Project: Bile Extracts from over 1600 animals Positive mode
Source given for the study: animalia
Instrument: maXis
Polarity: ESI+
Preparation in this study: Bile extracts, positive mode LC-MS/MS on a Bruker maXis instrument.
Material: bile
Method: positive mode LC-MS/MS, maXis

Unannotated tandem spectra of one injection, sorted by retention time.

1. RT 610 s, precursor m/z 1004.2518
158.962 10, 200.950 11, 226.951 100, 294.941 11, 336.925 8, 362.925 32, 430.795 10, 430.898 17, 498.919 13, 1004.259 64

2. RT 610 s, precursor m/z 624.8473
158.968 21, 200.953 17, 216.918 30, 218.915 11, 226.949 39, 413.978 9, 477.974 8, 540.011 16, 622.031 100, 623.036 21

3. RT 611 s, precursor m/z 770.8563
158.963 13, 200.955 3, 226.953 100, 294.938 6, 362.930 13, 430.916 5

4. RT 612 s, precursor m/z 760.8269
158.966 29, 200.950 14, 216.922 31, 218.917 13, 226.954 100, 294.935 10, 352.899 9, 420.885 10, 422.877 7, 430.930 7

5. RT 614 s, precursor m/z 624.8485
158.962 31, 200.953 13, 216.924 40, 218.924 14, 226.954 52, 475.989 9, 477.986 10, 540.010 26, 622.028 100, 623.026 24

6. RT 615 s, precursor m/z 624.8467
158.966 36, 216.923 36, 218.899 10, 218.920 15, 226.953 62, 475.992 9, 540.010 15, 557.999 9, 622.026 100, 623.026 28

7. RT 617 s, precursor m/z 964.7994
158.965 21, 216.923 30, 218.918 10, 226.953 100, 294.931 13, 352.898 18, 362.922 13, 420.878 34, 422.885 17, 488.879 11

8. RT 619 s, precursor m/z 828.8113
158.968 13, 200.955 17, 216.923 52, 226.900 11, 226.951 100, 294.935 16, 352.891 14, 362.923 17, 420.877 14, 422.880 12

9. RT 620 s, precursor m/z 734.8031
134.999 5, 158.966 24, 175.046 5, 200.953 14, 204.916 4, 226.951 100, 227.948 6, 294.944 9, 336.926 5, 362.925 6

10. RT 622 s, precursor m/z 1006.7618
158.957 10, 200.960 11, 216.920 10, 226.950 100, 270.966 9, 294.935 15, 362.928 29, 430.915 18, 498.909 12, 566.876 12

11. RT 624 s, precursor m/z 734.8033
135.008 7, 158.966 35, 200.955 13, 226.953 100, 270.979 7, 294.946 4, 336.935 5, 362.922 14, 430.907 7, 462.876 5

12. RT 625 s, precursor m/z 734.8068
158.965 39, 200.951 12, 226.952 100, 228.960 5, 256.962 6, 294.941 7, 324.899 5, 362.888 7, 362.927 8, 430.899 6

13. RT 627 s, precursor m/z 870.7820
158.968 18, 200.954 15, 226.949 100, 227.953 7, 270.959 6, 294.944 6, 362.895 9, 362.929 12, 430.874 6, 430.912 14

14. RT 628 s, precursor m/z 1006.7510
158.964 17, 200.958 8, 216.925 8, 226.950 100, 270.963 8, 294.916 7, 352.896 9, 362.925 37, 430.911 22, 498.903 11

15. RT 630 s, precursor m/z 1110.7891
158.968 18, 226.954 100, 336.921 12, 362.926 55, 430.917 62, 498.896 34, 566.777 10, 566.887 12, 634.818 10, 634.874 12

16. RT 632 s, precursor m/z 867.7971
135.005 7, 158.966 22, 216.924 7, 226.951 100, 255.969 7, 294.941 18, 362.925 19, 430.906 14, 460.873 6, 498.879 8

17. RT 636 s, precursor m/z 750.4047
135.005 19, 158.963 10, 200.956 13, 226.956 26, 270.976 21, 709.287 11, 709.383 100, 710.376 36, 711.378 35, 712.385 18

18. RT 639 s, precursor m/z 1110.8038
158.960 13, 226.952 100, 362.926 51, 430.914 79, 498.900 35, 566.891 12, 634.885 11, 702.859 12, 770.854 10, 838.830 7

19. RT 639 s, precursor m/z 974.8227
158.965 23, 226.951 100, 227.955 4, 294.915 6, 294.942 15, 352.899 3, 362.924 46, 430.921 31, 498.901 14, 566.893 13

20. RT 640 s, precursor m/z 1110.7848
226.954 100, 294.930 12, 362.927 48, 406.934 10, 430.912 58, 498.898 30, 540.889 10, 566.872 24, 634.869 16, 702.887 12

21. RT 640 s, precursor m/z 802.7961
135.002 7, 158.966 15, 200.952 16, 226.908 8, 226.953 100, 227.948 8, 270.979 9, 294.940 9, 362.915 6, 430.911 7

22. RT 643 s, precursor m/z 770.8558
158.968 23, 226.953 100, 227.955 3, 294.926 10, 362.925 11, 430.907 9

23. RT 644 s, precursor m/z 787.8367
158.964 22, 184.076 10, 200.950 8, 226.953 100, 243.935 12, 244.974 9, 294.931 7, 362.919 9, 379.917 10, 414.849 7

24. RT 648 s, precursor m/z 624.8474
158.968 22, 200.950 12, 216.920 23, 226.952 49, 475.998 7, 539.978 7, 558.007 13, 621.910 9, 622.035 100, 623.030 18

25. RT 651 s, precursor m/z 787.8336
158.962 12, 175.029 10, 200.953 9, 216.921 8, 226.952 100, 243.913 8, 243.946 16, 243.986 8, 430.867 11, 447.899 12

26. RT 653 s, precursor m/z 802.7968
135.005 4, 158.965 18, 200.954 7, 226.952 100, 256.957 8, 270.978 9, 294.942 8, 362.927 17, 392.886 6, 430.907 7

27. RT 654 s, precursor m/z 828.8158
135.000 10, 158.962 8, 175.035 8, 216.921 18, 218.924 13, 226.952 100, 227.964 7, 351.003 8, 352.891 21, 362.908 13

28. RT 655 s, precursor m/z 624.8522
135.000 9, 158.966 17, 200.951 8, 216.920 24, 226.953 31, 351.966 8, 540.015 20, 621.914 15, 622.027 100, 623.035 13

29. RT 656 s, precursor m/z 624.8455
158.953 11, 200.954 12, 216.923 29, 226.952 42, 476.001 10, 477.999 11, 540.011 18, 558.016 9, 622.031 100, 623.028 32

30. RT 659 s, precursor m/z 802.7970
135.008 12, 158.966 28, 226.954 100, 228.951 7, 256.966 10, 270.979 11, 294.930 11, 311.009 6, 362.930 22, 430.923 7
